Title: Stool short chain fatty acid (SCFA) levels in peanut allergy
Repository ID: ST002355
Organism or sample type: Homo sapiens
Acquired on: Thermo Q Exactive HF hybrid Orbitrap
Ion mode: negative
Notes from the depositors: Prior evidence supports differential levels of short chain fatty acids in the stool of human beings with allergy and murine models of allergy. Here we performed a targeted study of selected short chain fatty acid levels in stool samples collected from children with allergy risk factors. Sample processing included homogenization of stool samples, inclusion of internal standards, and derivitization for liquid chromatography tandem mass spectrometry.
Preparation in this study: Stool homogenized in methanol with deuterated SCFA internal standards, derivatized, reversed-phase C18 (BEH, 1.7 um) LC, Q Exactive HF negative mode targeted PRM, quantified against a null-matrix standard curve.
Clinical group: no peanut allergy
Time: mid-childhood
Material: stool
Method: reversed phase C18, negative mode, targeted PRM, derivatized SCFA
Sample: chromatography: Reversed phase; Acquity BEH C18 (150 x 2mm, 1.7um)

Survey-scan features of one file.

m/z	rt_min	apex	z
319.889	8.50	6.9e3	-
393.893	8.50	6.1e3	-
231.087	8.50	5.9e3	-
209.012	8.51	7.0e3	-
156.065	8.51	6.9e3	-
396.882	8.51	6.0e3	-
209.833	8.51	1.7e4	-
322.893	8.51	5.9e3	-
331.155	8.52	1.4e4	-
177.905	8.52	6.7e3	-
323.900	8.52	7.0e3	-
294.109	8.52	9.2e3	-
255.123	8.53	2.0e4	-
411.854	8.54	7.5e3	-
234.158	8.54	6.7e3	-
265.851	8.54	2.0e4	-
165.893	8.54	1.4e4	-
310.862	8.54	6.8e3	-
268.868	8.54	5.9e3	-
154.989	8.54	5.8e3	-
297.116	8.55	2.3e4	1
215.009	8.55	2.2e4	-
224.999	8.55	1.6e4	-
365.889	8.55	9.1e3	-
369.861	8.55	8.1e3	-
373.169	8.55	7.7e3	-
245.103	8.55	7.1e3	-
153.867	8.55	6.9e3	-
236.979	8.55	6.6e3	-
282.949	8.55	6.2e3	-
464.878	8.55	6.2e3	-
283.101	8.55	5.9e3	-
180.040	8.55	5.8e3	-
359.871	8.55	1.2e4	-
181.931	8.55	7.4e3	-
345.864	8.55	5.8e3	-
299.095	8.56	1.2e4	-
274.960	8.56	6.4e3	-
250.144	8.56	8.9e3	-
315.124	8.56	5.8e3	-
377.867	8.57	6.6e3	-
207.975	8.57	6.0e3	-
154.995	8.57	6.9e3	-
411.893	8.58	6.5e3	-
321.191	8.58	6.3e3	-
266.994	8.58	5.9e3	-
433.128	8.59	8.4e3	-
373.905	8.59	6.4e3	-
259.013	8.59	5.8e3	-
265.910	8.59	9.3e3	-
430.928	8.59	6.9e3	-
177.905	8.59	6.5e3	-
297.080	8.60	9.1e3	-
233.946	8.60	7.2e3	-
267.887	8.60	6.6e3	-
268.868	8.60	6.3e3	-
312.885	8.60	6.1e3	-
447.221	8.61	2.0e4	-
190.946	8.61	1.2e4	-
327.974	8.61	6.8e3	-
351.901	8.61	6.5e3	-
197.081	8.61	6.4e3	-
239.053	8.61	6.0e3	-
393.893	8.61	5.8e3	-
371.117	8.61	7.6e3	-
209.012	8.61	7.0e3	-
189.076	8.61	6.2e3	-
214.107	8.61	5.8e3	-
355.111	8.62	7.5e3	-
320.871	8.62	6.2e3	-
169.050	8.62	5.8e3	-
201.076	8.63	7.0e3	-
290.039	8.64	8.9e3	-
234.158	8.64	6.2e3	-
310.160	8.64	9.5e3	-
219.862	8.64	7.2e3	-
295.881	8.64	7.1e3	-
237.897	8.64	6.4e3	-
341.055	8.65	1.0e4	-
356.941	8.65	6.6e3	-
183.914	8.65	6.3e3	-
366.930	8.65	6.0e3	-
163.940	8.65	6.0e3	-
167.107	8.66	2.0e4	-
299.132	8.66	7.3e3	-
345.864	8.66	6.0e3	-
315.877	8.66	5.9e3	-
337.044	8.66	7.1e3	-
177.905	8.66	6.5e3	-
247.074	8.67	1.8e4	-
398.886	8.67	7.4e3	-
229.144	8.67	7.0e3	-
409.043	8.67	6.7e3	-
258.106	8.68	7.2e3	-
430.928	8.68	6.1e3	-
268.868	8.68	6.0e3	-
347.072	8.68	2.2e4	-
337.889	8.68	7.0e3	-
183.027	8.68	6.4e3	-
393.893	8.68	5.8e3	-
174.996	8.69	1.6e4	-
269.056	8.69	1.1e4	-
283.101	8.69	8.4e3	-
174.915	8.69	6.2e3	-
352.912	8.69	6.1e3	-
187.060	8.69	6.0e3	-
168.948	8.69	5.9e3	-
318.952	8.69	5.8e3	-
180.040	8.69	5.8e3	-
330.146	8.70	9.8e3	-
181.015	8.70	9.6e3	-
397.130	8.70	6.9e3	-
282.949	8.70	6.2e3	-
244.888	8.70	5.9e3	-
279.954	8.70	5.8e3	-
280.088	8.70	1.0e4	-
263.889	8.70	6.4e3	-
173.045	8.70	6.1e3	-
409.130	8.71	1.2e4	-
430.860	8.71	9.5e3	-
399.919	8.71	7.9e3	-
453.867	8.71	6.0e3	-
439.140	8.71	8.6e3	-
212.019	8.71	5.9e3	-
249.071	8.71	5.8e3	-
371.190	8.72	6.2e3	-
355.855	8.72	6.0e3	-
373.150	8.72	1.6e4	-
187.873	8.72	9.9e3	-
314.924	8.72	8.1e3	-
247.890	8.72	7.4e3	-
269.139	8.73	7.6e3	-
392.870	8.73	6.9e3	-
200.128	8.73	6.9e3	-
239.128	8.73	6.8e3	-
170.832	8.73	7.2e3	-
266.994	8.73	5.9e3	-
310.862	8.74	7.5e3	-
274.960	8.74	7.0e3	-
312.935	8.74	6.1e3	-
361.202	8.74	8.3e3	-
162.019	8.74	6.7e3	-
386.118	8.75	1.9e4	-
203.056	8.75	6.5e3	-
393.893	8.75	6.3e3	-
165.930	8.75	6.6e3	-
182.137	8.75	9.9e3	-
250.125	8.75	5.9e3	-
356.111	8.76	7.4e3	-
185.042	8.76	6.4e3	-
181.086	8.76	6.1e3	-
419.107	8.76	5.8e3	-
411.854	8.76	6.4e3	-
425.161	8.77	1.7e4	-
383.100	8.77	9.0e3	-
159.981	8.77	8.2e3	-
309.856	8.77	5.9e3	-
365.889	8.77	8.3e3	-
411.146	8.78	6.3e3	-
156.065	8.78	5.8e3	-
362.874	8.78	1.1e4	-
236.067	8.78	7.4e3	-
327.144	8.78	6.2e3	-
295.080	8.79	6.8e3	-
415.060	8.79	6.3e3	-
351.192	8.79	1.3e4	-
219.845	8.80	6.0e3	-
237.956	8.80	6.1e3	-
305.187	8.80	6.1e3	-
162.019	8.80	7.4e3	-
369.174	8.80	6.4e3	-
385.133	8.81	8.5e3	-
151.039	8.81	6.4e3	-
355.855	8.81	6.1e3	-
259.909	8.81	7.0e3	-
369.861	8.81	6.3e3	-
271.155	8.82	9.3e3	-
267.873	8.82	8.1e3	-
225.915	8.82	7.4e3	-
268.868	8.82	6.4e3	-
186.938	8.82	6.4e3	-
292.909	8.83	1.1e4	-
213.113	8.83	1.1e4	-
292.987	8.83	9.0e3	-
345.170	8.83	8.9e3	-
244.939	8.83	6.0e3	-
358.141	8.83	2.2e4	-
327.974	8.83	6.2e3	-
425.125	8.84	1.6e4	-
324.942	8.84	6.3e3	-
315.877	8.84	6.3e3	-
353.143	8.84	1.8e4	-
349.109	8.84	1.4e4	-
228.994	8.84	6.8e3	-
329.123	8.84	6.0e3	-
367.906	8.84	5.9e3	-
160.914	8.84	1.2e4	-
416.229	8.84	1.1e4	-
344.125	8.84	9.3e3	-
307.118	8.84	7.6e3	-
227.128	8.85	1.3e4	-
358.861	8.85	1.2e4	-
322.886	8.85	1.4e4	-
242.875	8.85	1.2e4	-
202.960	8.85	7.0e3	-
173.045	8.85	6.9e3	-
350.923	8.85	6.5e3	-
387.876	8.85	6.3e3	-
359.133	8.85	6.3e3	-
371.189	8.85	5.8e3	-
301.918	8.86	1.3e4	-
167.836	8.86	9.8e3	-
273.918	8.86	9.7e3	-
472.158	8.86	7.7e3	-
352.912	8.86	6.9e3	-
234.158	8.86	6.4e3	-
210.983	8.86	6.0e3	-
190.887	8.87	5.8e3	-
355.111	8.87	7.0e3	-
244.985	8.87	6.9e3	-
369.174	8.87	6.3e3	-
403.878	8.88	7.3e3	-
175.060	8.88	6.9e3	-
280.938	8.88	6.3e3	-
182.988	8.89	7.3e3	-
433.836	8.89	6.8e3	-
459.884	8.89	6.7e3	-
285.134	8.89	6.7e3	-
322.140	8.89	1.8e4	-
315.144	8.89	1.0e4	-
180.929	8.89	9.2e3	-
168.029	8.89	7.4e3	-
309.870	8.89	7.0e3	-
411.146	8.89	6.9e3	-
174.998	8.90	1.0e4	-
318.952	8.90	5.9e3	-
390.874	8.91	1.0e4	-
245.103	8.91	7.0e3	-
235.861	8.91	7.7e3	-
411.854	8.91	6.3e3	-
191.070	8.91	6.2e3	-
449.123	8.91	6.2e3	-
411.893	8.91	6.5e3	-
254.905	8.92	9.6e3	-
257.175	8.92	7.7e3	-
203.056	8.92	6.4e3	-
469.109	8.93	1.3e4	-
361.202	8.93	8.9e3	-
377.218	8.93	7.7e3	-
216.898	8.93	5.9e3	-
210.983	8.93	5.8e3	-
178.814	8.94	6.9e3	-
261.851	8.94	1.6e4	-
371.117	8.95	1.7e4	-
196.921	8.95	8.2e3	-
424.911	8.95	6.0e3	-
425.161	8.96	1.8e4	-
299.081	8.96	7.0e3	-
159.102	8.96	1.8e4	-
305.098	8.96	1.3e4	-
314.168	8.96	7.2e3	-
437.848	8.96	6.7e3	-
271.119	8.96	5.7e3	-
369.174	8.96	7.1e3	-
197.922	8.96	5.9e3	-
176.100	8.97	8.2e3	-
263.889	8.97	6.5e3	-
266.114	8.98	6.2e3	-
259.155	8.98	9.0e3	-
169.833	8.98	8.9e3	-
159.981	8.98	7.5e3	-
271.155	8.98	6.7e3	-
309.870	8.98	6.2e3	-
163.940	8.98	5.8e3	-
319.889	8.99	8.0e3	-
187.941	8.99	5.9e3	-
180.029	9.00	1.3e4	-
214.018	9.00	9.1e3	-
373.132	9.00	7.5e3	-
183.914	9.00	6.2e3	-
214.144	9.00	6.1e3	-
386.862	9.00	8.6e3	-
201.076	9.00	5.9e3	-
273.170	9.00	8.7e3	-
312.935	9.00	7.1e3	-
283.155	9.00	6.8e3	-
225.915	9.00	6.5e3	-
244.888	9.00	6.2e3	-
173.117	9.01	8.5e3	-
288.914	9.01	7.5e3	-
385.132	9.01	7.3e3	-
329.838	9.01	8.2e3	-
477.117	9.01	7.4e3	-
160.841	9.02	6.6e3	-
377.867	9.02	5.9e3	-
224.912	9.03	6.0e3	-
186.938	9.03	5.8e3	-
174.914	9.03	1.6e4	-
411.893	9.03	7.2e3	-
287.150	9.03	6.2e3	-
373.905	9.03	6.1e3	-
330.899	9.03	1.5e4	-
299.096	9.03	7.5e3	-
153.867	9.03	7.2e3	-
369.192	9.03	6.0e3	-
203.056	9.03	5.8e3	-
295.881	9.03	5.7e3	-
353.200	9.04	7.0e3	-
244.897	9.04	5.9e3	-
383.143	9.05	6.2e3	-
163.940	9.05	6.0e3	-
297.080	9.05	5.9e3	-
356.162	9.05	9.2e3	-
369.861	9.05	6.5e3	-
271.064	9.05	5.8e3	-
423.146	9.06	6.0e3	-
403.878	9.06	6.8e3	-
387.106	9.07	1.0e4	-
349.109	9.07	8.6e3	-
328.130	9.07	8.1e3	-
322.893	9.07	5.8e3	-
286.908	9.07	8.1e3	-
425.161	9.08	1.7e4	-
174.996	9.08	1.5e4	-
312.935	9.08	6.4e3	-
274.960	9.08	6.0e3	-
382.861	9.08	5.8e3	-
212.910	9.09	7.1e3	-
470.143	9.09	6.0e3	-
320.871	9.09	6.3e3	-
184.894	9.09	6.0e3	-
344.979	9.10	9.6e3	-
265.910	9.10	6.9e3	-
229.144	9.10	6.3e3	-
315.833	9.10	6.0e3	-
182.920	9.10	5.8e3	-
442.148	9.11	8.0e3	-
275.906	9.11	6.6e3	-
295.101	9.11	6.2e3	-
151.039	9.11	1.7e4	-
420.841	9.11	1.1e4	-
283.134	9.11	9.3e3	-
426.848	9.11	7.2e3	-
185.117	9.11	6.4e3	-
214.144	9.11	5.8e3	-
365.889	9.11	9.2e3	-
387.148	9.11	7.4e3	-
299.095	9.11	6.2e3	-
393.099	9.12	9.0e3	-
181.931	9.12	7.4e3	-
310.862	9.13	7.0e3	-
169.050	9.13	6.2e3	-
243.147	9.13	5.8e3	-
371.189	9.13	6.8e3	-
355.195	9.13	5.9e3	-
392.869	9.13	7.4e3	-
181.937	9.13	6.2e3	-
180.040	9.13	5.8e3	-
379.119	9.14	1.9e4	-
222.051	9.14	1.1e4	-
340.203	9.14	1.0e4	-
369.137	9.14	8.1e3	-
449.123	9.14	6.8e3	-
388.878	9.14	5.8e3	-
443.095	9.14	1.0e4	-
175.060	9.14	5.9e3	-
327.191	9.15	6.3e3	-
318.952	9.15	6.0e3	-
339.144	9.15	6.1e3	-
312.935	9.15	6.0e3	-
174.914	9.16	1.6e4	-
415.137	9.16	1.2e4	-
373.905	9.16	5.8e3	-
265.030	9.16	8.1e3	-
411.854	9.16	6.4e3	-
254.905	9.16	6.0e3	-
285.116	9.17	2.2e4	-
152.034	9.17	1.0e4	-
231.160	9.17	6.8e3	-
334.992	9.17	7.5e3	-
209.012	9.17	6.8e3	-
212.019	9.17	5.8e3	-
265.148	9.18	1.2e4	-
304.091	9.18	8.4e3	-
402.898	9.18	8.1e3	-
168.029	9.18	7.8e3	-
247.890	9.18	7.0e3	-
227.053	9.18	6.5e3	-
282.109	9.18	6.3e3	-
160.841	9.18	5.9e3	-
185.915	9.18	1.2e4	-
387.876	9.18	6.3e3	-
202.960	9.18	6.0e3	-
160.934	9.18	1.4e4	-
237.101	9.18	1.4e4	-
363.869	9.18	1.0e4	-
332.994	9.18	9.4e3	-
394.175	9.18	9.0e3	-
286.970	9.18	8.3e3	-
356.125	9.18	7.5e3	-
